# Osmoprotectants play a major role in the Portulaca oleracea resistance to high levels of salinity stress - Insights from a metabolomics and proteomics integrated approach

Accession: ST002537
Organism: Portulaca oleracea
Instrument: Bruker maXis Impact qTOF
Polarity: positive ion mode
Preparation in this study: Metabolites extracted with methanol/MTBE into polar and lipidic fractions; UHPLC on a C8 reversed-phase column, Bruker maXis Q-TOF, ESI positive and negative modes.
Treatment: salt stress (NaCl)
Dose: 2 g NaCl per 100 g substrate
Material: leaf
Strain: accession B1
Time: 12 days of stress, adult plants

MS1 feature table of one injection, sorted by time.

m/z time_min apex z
284.3 14.77 2.5e3 -
479.2 14.77 1.8e3 -
101.1 14.77 2.0e3 -
457.3 14.77 1.9e3 -
201.0 14.78 2.1e3 -
245.9 14.79 2.6e3 -
141.1 14.79 2.1e3 -
121.1 14.80 1.9e3 -
100.0 14.81 1.7e3 -
79.0 14.81 1.4e3 -
146.0 14.82 1.1e3 -
312.4 14.83 2.0e3 -
281.2 14.85 1.7e3 -
124.1 14.85 2.6e3 -
99.0 14.85 1.6e3 -
178.1 14.85 1.4e3 -
313.2 14.87 2.2e3 -
134.0 14.90 1.6e3 -
291.3 14.90 1.3e3 -
357.3 14.90 2.6e3 -
226.2 14.91 1.2e3 -
183.0 14.92 1.7e3 -
163.1 14.92 1.6e3 -
321.3 14.92 1.5e3 -
117.0 14.96 1.6e3 -
284.3 14.96 2.5e3 -
141.1 14.98 1.8e3 -
312.4 14.98 1.8e3 -
345.1 14.99 1.8e3 -
185.0 15.00 1.1e3 -
141.2 15.01 2.3e3 -
282.3 15.01 2.3e3 -
522.1 15.01 2.1e3 -
85.1 15.02 2.0e3 -
378.2 15.02 1.7e3 -
360.1 15.02 1.6e3 -
281.2 15.02 1.4e3 -
100.1 15.02 1.8e3 -
298.3 15.04 1.2e3 -
280.2 15.06 1.8e3 -
294.1 15.08 1.8e3 -
278.0 15.08 1.5e3 -
260.1 15.08 1.3e3 -
222.0 15.09 1.3e3 -
446.2 15.10 2.6e3 -
447.2 15.10 1.5e3 -
263.2 15.10 1.3e3 -
446.7 15.10 2.1e3 -
162.0 15.10 1.9e3 -
420.1 15.11 1.8e3 -
672.5 15.12 2.0e3 -
201.0 15.13 1.7e3 -
310.3 15.14 2.0e3 -
551.6 15.18 1.2e3 -
477.8 15.18 1.6e3 -
523.6 15.19 1.4e3 -
226.2 15.20 2.0e3 -
141.1 15.20 1.3e3 -
368.4 15.20 2.4e3 -
494.6 15.21 1.4e3 -
162.0 15.21 1.4e3 -
238.1 15.22 1.5e3 -
265.3 15.23 2.0e3 -
284.9 15.23 1.7e3 -
111.0 15.23 1.5e3 -
771.5 15.25 1.6e3 -
435.3 15.26 1.4e3 -
256.3 15.26 1.8e3 -
228.2 15.26 1.4e3 -
766.5 15.27 2.1e3 -
368.4 15.27 2.0e3 -
141.1 15.28 1.3e3 -
684.4 15.31 1.8e3 -
369.1 15.31 1.6e3 -
550.9 15.31 1.4e3 -
263.9 15.31 1.2e3 -
371.2 15.31 1.6e3 -
150.1 15.31 1.5e3 -
323.1 15.32 2.0e3 -
284.3 15.32 2.3e3 -
317.3 15.33 2.2e3 -
699.4 15.33 1.7e3 -
556.4 15.33 1.7e3 -
477.8 15.33 1.4e3 -
385.3 15.33 1.3e3 -
600.5 15.33 1.1e3 -
256.3 15.35 2.1e3 -
361.3 15.35 2.0e3 -
617.4 15.35 1.4e3 -
655.4 15.35 2.6e3 -
415.3 15.35 1.4e3 -
550.9 15.35 1.3e3 -
219.1 15.36 2.2e3 -
293.2 15.36 1.9e3 -
636.5 15.36 1.2e3 -
250.2 15.37 2.0e3 -
331.1 15.37 1.7e3 -
305.3 15.37 2.5e3 -
730.5 15.37 1.9e3 -
573.4 15.37 1.4e3 -
226.2 15.39 1.8e3 -
271.2 15.40 1.7e3 -
468.4 15.40 1.7e3 -
414.3 15.41 2.4e3 -
523.5 15.41 2.0e3 -
459.4 15.41 1.9e3 -
485.3 15.41 1.8e3 -
353.3 15.41 1.7e3 -
385.3 15.42 2.4e3 -
391.2 15.42 1.8e3 -
479.3 15.42 1.6e3 -
494.6 15.42 1.3e3 -
144.0 15.42 1.3e3 -
228.2 15.43 2.6e3 -
370.3 15.43 2.0e3 -
403.2 15.43 1.5e3 -
426.2 15.43 2.6e3 -
329.2 15.43 1.9e3 -
284.3 15.44 2.2e3 -
523.6 15.44 1.9e3 -
256.3 15.45 2.0e3 -
310.2 15.45 1.4e3 -
477.8 15.45 1.4e3 -
399.3 15.45 1.5e3 -
341.3 15.46 2.2e3 -
107.0 15.46 1.7e3 -
640.4 15.47 1.1e3 -
100.1 15.47 2.4e3 -
284.3 15.47 2.1e3 -
443.3 15.48 1.6e3 -
136.0 15.50 1.6e3 -
393.3 15.50 2.3e3 -
81.0 15.50 1.1e3 -
548.4 15.51 2.6e3 -
385.3 15.52 1.7e3 -
411.3 15.52 1.3e3 -
526.4 15.52 1.2e3 -
569.4 15.53 2.2e3 -
570.4 15.54 1.4e3 -
150.1 15.55 1.9e3 -
636.0 15.56 1.6e3 -
250.2 15.57 1.4e3 -
243.2 15.58 1.5e3 -
242.2 15.60 2.6e3 -
435.3 15.61 1.5e3 -
604.4 15.61 1.3e3 -
385.3 15.62 2.3e3 -
722.5 15.62 1.3e3 -
345.1 15.63 2.6e3 -
515.9 15.63 1.5e3 -
648.5 15.64 1.2e3 -
477.8 15.64 1.8e3 -
517.4 15.64 1.5e3 -
707.5 15.64 1.3e3 -
250.2 15.66 1.8e3 -
81.0 15.67 1.6e3 -
551.9 15.68 1.8e3 -
788.5 15.68 1.5e3 -
695.4 15.68 1.1e3 -
571.5 15.68 1.9e3 -
283.2 15.68 1.4e3 -
699.4 15.68 1.4e3 -
585.4 15.69 1.8e3 -
477.8 15.69 1.6e3 -
532.4 15.69 1.3e3 -
263.2 15.69 2.1e3 -
393.3 15.69 2.1e3 -
694.4 15.70 2.1e3 -
344.3 15.70 2.0e3 -
493.9 15.70 1.7e3 -
150.1 15.70 1.6e3 -
349.2 15.70 1.6e3 -
655.3 15.72 2.5e3 -
640.4 15.72 1.4e3 -
141.1 15.72 1.2e3 -
421.3 15.72 1.7e3 -
571.5 15.72 1.7e3 -
573.9 15.72 1.4e3 -
644.5 15.73 1.8e3 -
169.0 15.73 1.6e3 -
576.4 15.73 1.5e3 -
527.4 15.73 2.2e3 -
679.4 15.73 1.6e3 -
574.4 15.73 1.3e3 -
162.0 15.73 1.3e3 -
649.5 15.73 1.2e3 -
638.4 15.74 2.5e3 -
605.4 15.74 2.0e3 -
659.5 15.74 1.8e3 -
530.4 15.74 1.6e3 -
601.5 15.74 1.4e3 -
393.3 15.74 1.9e3 -
607.4 15.74 1.8e3 -
529.9 15.74 1.8e3 -
134.0 15.74 1.2e3 -
620.4 15.75 1.4e3 -
477.8 15.76 1.5e3 -
518.3 15.77 2.4e3 -
435.2 15.78 2.0e3 -
636.0 15.78 2.5e3 -
